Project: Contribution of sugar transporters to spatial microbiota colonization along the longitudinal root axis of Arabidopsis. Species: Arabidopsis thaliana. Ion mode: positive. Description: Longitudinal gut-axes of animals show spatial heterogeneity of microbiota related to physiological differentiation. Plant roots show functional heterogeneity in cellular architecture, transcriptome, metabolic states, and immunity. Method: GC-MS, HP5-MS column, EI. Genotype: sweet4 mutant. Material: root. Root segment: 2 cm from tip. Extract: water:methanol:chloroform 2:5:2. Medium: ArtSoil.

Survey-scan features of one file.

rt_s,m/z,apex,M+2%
741,286.1,1.4e3,-
741,197.0,2.2e3,-
742,84.1,2.2e3,-
742,377.1,5.0e3,9
742,397.2,6.8e3,15
743,66.9,2.4e3,-
743,132.0,6.5e3,-
743,129.0,5.0e3,-
743,258.1,2.9e3,-
743,201.0,1.2e3,-
743,145.0,2.7e3,-
745,210.9,1.7e3,-
746,214.2,5.0e3,10
747,323.1,2.1e3,-
747,174.0,1.2e3,-
748,189.0,3.1e3,-
748,326.1,4.6e3,-
748,414.1,1.3e3,-
749,271.0,2.9e3,-
749,457.0,1.1e3,-
749,250.9,1.5e3,-
750,205.0,3.9e3,-
750,191.0,3.8e3,-
750,145.1,2.3e3,-
750,386.9,1.5e3,-
750,339.9,1.4e3,-
750,473.0,1.4e3,-
750,295.0,1.4e3,-
750,206.0,1.2e3,-
750,207.0,1.1e4,14
750,267.0,1.0e4,18
750,326.9,9.6e3,23
750,385.0,5.0e3,-
750,341.0,3.8e3,21
750,399.0,3.3e3,-
750,192.9,2.1e3,-
750,248.9,2.0e3,-
750,490.1,1.6e3,-
750,382.9,1.5e3,-
750,245.1,1.1e4,16
750,417.0,3.7e3,13
750,325.0,3.5e3,-
750,339.0,3.3e3,-
750,265.0,2.5e3,-
750,577.2,1.8e3,-
750,399.9,1.7e3,-
750,156.9,1.2e3,-
750,231.1,4.1e3,-
750,489.1,2.6e3,-
750,163.0,1.3e3,-
750,232.0,1.2e3,-
750,335.1,1.1e3,-
750,219.0,1.2e3,-
752,306.1,1.1e3,-
753,190.0,1.2e3,-
753,217.1,3.3e3,-
753,243.1,1.9e3,-
753,307.1,1.2e3,-
757,188.0,1.8e3,-
758,307.1,3.2e3,-
758,308.1,1.2e3,-
758,275.1,2.3e3,-
758,205.0,1.7e3,-
758,217.1,9.5e3,-
758,308.1,1.2e3,-
759,245.1,5.0e3,-
760,100.0,7.2e3,-
760,115.0,4.9e3,-
760,102.0,2.0e3,-
760,103.9,1.4e3,-
760,74.0,9.1e3,-
760,218.1,6.8e3,-
760,202.0,4.8e3,-
760,159.0,4.4e3,-
760,258.1,4.2e3,12
760,118.0,4.0e3,-
760,348.1,2.4e3,-
760,219.0,2.0e3,-
760,333.1,1.9e3,-
760,84.0,1.6e3,-
760,216.0,1.6e3,-
760,363.1,1.5e3,25
760,144.0,1.2e3,-
760,349.0,1.2e3,-
760,316.0,1.2e3,-
760,103.0,8.0e3,-
760,305.1,4.9e3,-
760,189.1,3.8e3,-
760,213.1,3.8e3,-
760,190.0,3.3e3,-
760,336.1,2.7e3,-
760,243.0,2.7e3,-
760,215.0,2.6e3,-
760,114.0,2.5e3,-
760,128.0,2.4e3,-
760,203.0,2.0e3,-
760,347.1,1.9e3,-
760,335.1,1.6e3,-
760,172.0,1.4e3,-
760,214.1,1.3e3,-
760,169.0,1.3e3,-
760,157.0,1.2e3,-
760,246.1,4.1e3,-
760,408.2,4.0e3,26
760,204.0,2.6e3,-
760,129.0,2.5e3,-
760,221.0,2.1e3,-
760,66.9,2.0e3,-
760,113.0,1.5e3,-
761,247.0,1.4e3,-
761,271.1,5.6e3,24
761,451.1,2.7e3,26
764,244.0,1.3e3,-
764,245.0,1.3e3,-
765,174.1,3.9e3,-
767,197.0,1.5e3,-
769,307.1,8.7e3,15
769,277.1,2.1e3,24
769,189.0,3.8e3,-
769,191.0,2.6e3,-
769,205.0,2.0e3,-
769,233.0,1.4e3,-
770,187.1,2.3e3,-
770,169.0,2.1e3,-
770,303.1,2.1e3,-
770,416.1,1.5e3,28
770,204.0,3.3e3,-
771,160.0,1.9e3,-
771,185.0,1.6e3,-
771,159.0,1.2e3,-
771,74.0,9.1e3,-
771,84.0,7.5e3,-
771,83.1,7.4e3,-
771,157.1,7.4e3,-
771,158.0,5.2e3,-
771,229.1,4.1e3,-
771,230.1,2.4e3,-
771,172.1,2.3e3,-
771,258.0,1.5e3,-
772,90.1,5.9e3,-
772,116.0,5.5e3,-
772,243.1,3.5e3,-
772,139.0,2.4e3,-
772,145.0,2.4e3,-
772,140.0,1.9e3,-
772,231.0,1.5e3,-
772,144.0,1.5e3,-
772,257.0,1.5e3,-
772,186.0,1.3e3,-
772,142.0,1.3e3,-
772,220.0,2.4e3,-
774,224.0,1.6e3,-
774,181.0,1.3e3,-
774,268.1,1.1e4,15
774,166.0,2.1e3,-
774,199.1,5.8e3,-
774,255.0,1.3e3,-
774,128.0,2.8e3,-
775,110.0,3.1e3,-
775,203.1,1.5e3,-
775,245.0,1.3e3,-
775,129.0,7.3e3,-
775,221.1,5.5e3,10
775,165.0,2.5e3,-
775,288.1,1.7e3,-
775,219.0,1.3e3,-
775,145.1,2.7e3,-
775,306.1,2.3e3,-
775,171.0,1.8e3,-
775,261.1,1.8e3,-
775,205.0,1.8e3,-
775,275.1,7.1e3,-
775,272.0,1.7e3,-
775,244.0,1.2e3,-
777,231.1,3.3e3,-
777,66.9,2.5e3,-
777,95.0,2.2e3,-
777,123.1,3.4e3,-
777,348.1,2.6e3,-
777,96.0,2.6e3,-
777,82.0,2.6e3,-
777,81.0,2.3e3,-
777,234.0,1.9e3,-
777,163.0,1.5e3,-
777,220.0,1.2e3,-
778,321.1,1.0e4,17
778,305.1,3.9e3,-
778,179.1,2.6e3,-
778,394.2,2.3e3,23
778,180.1,2.3e3,-
778,466.2,2.1e3,-
778,233.1,2.0e3,-
778,151.0,2.0e3,-
778,109.0,2.0e3,-
778,232.1,1.7e3,-
778,162.0,1.7e3,-
778,138.0,1.7e3,-
778,226.9,1.5e3,-
778,161.0,5.6e3,-
778,83.1,4.4e3,-
778,105.0,3.7e3,-
778,84.1,3.4e3,-
778,274.0,3.2e3,-
778,137.1,3.0e3,-
778,293.1,2.8e3,24
778,259.0,2.6e3,-
778,143.0,2.3e3,-
778,306.1,2.2e3,-
778,111.0,2.1e3,-
778,333.1,1.8e3,23
778,125.1,1.5e3,-
778,165.0,1.4e3,-
778,124.0,1.3e3,-
778,243.0,1.2e3,-
778,89.0,3.0e3,-
778,245.0,1.6e3,-
779,257.0,1.5e3,-
779,360.1,1.2e3,-
779,345.1,4.4e3,-
779,255.0,3.4e3,-
779,346.1,1.8e3,-
780,307.1,1.5e3,-
780,319.1,1.2e3,-
781,86.0,2.9e3,-
781,113.0,5.4e3,-
781,114.0,3.6e3,-
781,84.0,2.0e3,-
781,98.0,1.5e3,-
781,267.0,1.4e3,-
781,272.1,1.3e3,-
782,191.1,1.1e4,15
782,129.0,1.0e4,-
782,143.0,4.3e3,-
782,243.1,3.6e3,-
782,171.0,2.1e3,-
782,81.0,2.1e3,-
782,145.0,1.2e3,-
782,273.0,1.1e3,-
782,189.1,9.0e3,-
782,101.0,3.4e3,-
782,161.0,3.0e3,29
782,142.0,2.6e3,-
782,317.1,1.7e3,-
782,245.0,1.7e3,-
782,203.1,1.3e3,-
782,177.0,1.1e3,-
782,157.0,1.9e3,-
783,260.1,2.0e3,-
783,70.0,2.9e3,-
784,242.2,5.9e3,-
784,281.0,3.3e3,-
784,209.0,1.2e3,-
784,221.1,1.0e4,16
784,295.1,4.4e3,18
784,369.1,2.1e3,22
785,341.0,2.0e3,-
785,319.1,1.8e3,-
785,282.0,1.2e3,-
786,173.0,1.5e3,-
787,66.9,2.4e3,-
788,197.0,2.4e3,-
788,212.1,1.2e3,-
791,416.2,1.9e3,-
792,430.0,1.4e3,-
793,299.0,1.1e3,-
795,246.1,1.6e3,-
795,255.0,1.5e3,-
795,141.0,1.2e3,-
795,304.1,3.9e3,-
795,202.1,2.9e3,-
795,231.0,2.1e3,-
795,423.2,2.1e3,-
795,271.1,1.6e3,-
795,257.0,1.3e3,-
795,260.1,1.2e3,-
795,288.1,1.1e3,-
795,126.0,1.1e4,-
795,216.1,1.0e4,-
795,188.1,6.4e3,-
795,278.1,6.0e3,-
795,333.1,6.0e3,-
795,344.2,5.8e3,-
795,113.0,5.6e3,-
795,244.1,4.9e3,-
795,132.0,4.9e3,-
795,139.0,4.7e3,-
795,115.0,4.7e3,-
795,211.1,4.4e3,-
795,143.0,4.2e3,-
795,245.1,4.1e3,-
795,230.1,4.0e3,-
795,345.1,3.8e3,-
795,172.0,3.5e3,-
795,158.0,3.5e3,-
795,329.1,3.3e3,-
795,301.1,3.0e3,-
795,334.1,2.9e3,-
795,200.1,2.7e3,-
795,163.0,2.6e3,-
795,177.0,2.5e3,-
795,114.1,2.5e3,-
795,419.2,2.2e3,-
795,159.0,2.0e3,-
795,215.0,1.9e3,-
795,346.1,1.9e3,-
795,140.1,1.8e3,-
795,434.2,1.6e3,26
795,173.0,1.5e3,-
795,260.0,1.5e3,-
795,212.1,1.4e3,-
795,330.1,1.3e3,-
795,347.1,1.3e3,22
795,293.1,1.2e3,-
795,424.2,1.2e3,-
795,302.1,1.2e3,-
795,420.2,1.1e3,-
795,221.1,7.3e3,-
795,72.1,7.1e3,-
795,116.0,7.0e3,-
795,100.0,6.1e3,-
795,306.1,5.2e3,-
795,305.1,4.9e3,-
795,291.1,4.7e3,-
795,175.0,4.2e3,-
795,279.1,3.6e3,-
795,135.0,3.3e3,-
795,145.0,3.1e3,-
795,160.0,2.5e3,-
795,84.0,2.1e3,-
795,201.0,2.1e3,-
795,88.0,2.0e3,-
795,83.0,2.0e3,-
795,99.0,2.0e3,-
795,395.2,2.0e3,-
795,214.1,1.9e3,-
795,292.1,1.8e3,-
795,112.0,1.8e3,-
795,170.0,1.7e3,-
795,151.0,1.5e3,-
795,331.1,1.3e3,-
796,89.0,6.4e3,-
796,422.2,4.8e3,-
796,161.0,2.5e3,-
796,142.0,2.1e3,-
796,80.9,2.0e3,-
796,144.0,1.7e3,-
796,102.0,6.6e3,-
796,91.0,2.4e3,-
796,154.0,4.7e3,-
796,153.0,1.9e3,-
796,90.0,1.7e3,-
796,64.0,1.5e3,-
796,93.0,2.5e3,-
796,63.0,2.1e3,-
796,185.0,2.0e3,-
796,174.1,2.9e3,-
798,257.1,1.1e3,-
801,392.1,2.3e3,19
801,302.1,1.4e3,-
802,271.2,2.0e3,-
803,295.0,2.1e3,-
803,305.1,1.4e3,-
805,205.1,9.2e3,-
805,217.0,6.8e3,-
805,189.0,1.8e3,-
805,333.1,1.5e3,-
805,395.1,1.3e3,-
805,394.1,2.3e3,-
805,319.1,1.8e3,22
805,334.0,1.2e3,-
805,116.0,9.4e3,-
805,101.0,4.1e3,-
805,104.0,2.3e3,-
805,88.0,2.0e3,-
805,145.0,1.3e3,-
806,161.0,4.2e3,-
806,345.0,1.5e3,-
806,243.1,1.6e3,-
807,292.1,1.2e3,-
809,259.1,9.0e3,11
809,349.2,6.8e3,21
809,231.1,5.0e3,-
810,186.1,5.5e3,-
810,341.1,2.2e3,-
810,187.0,1.9e3,-
811,321.1,1.6e3,-
811,293.1,6.0e3,-
811,277.1,2.7e3,24
811,394.2,9.6e3,20
811,307.1,9.3e3,15
811,319.1,8.5e3,-
811,189.1,8.1e3,-
811,334.1,7.4e3,-
811,221.0,5.5e3,-
811,305.1,4.2e3,-
811,335.1,4.1e3,10
811,393.2,3.2e3,-
811,320.1,3.2e3,-
811,294.1,3.0e3,-
811,104.0,2.7e3,-
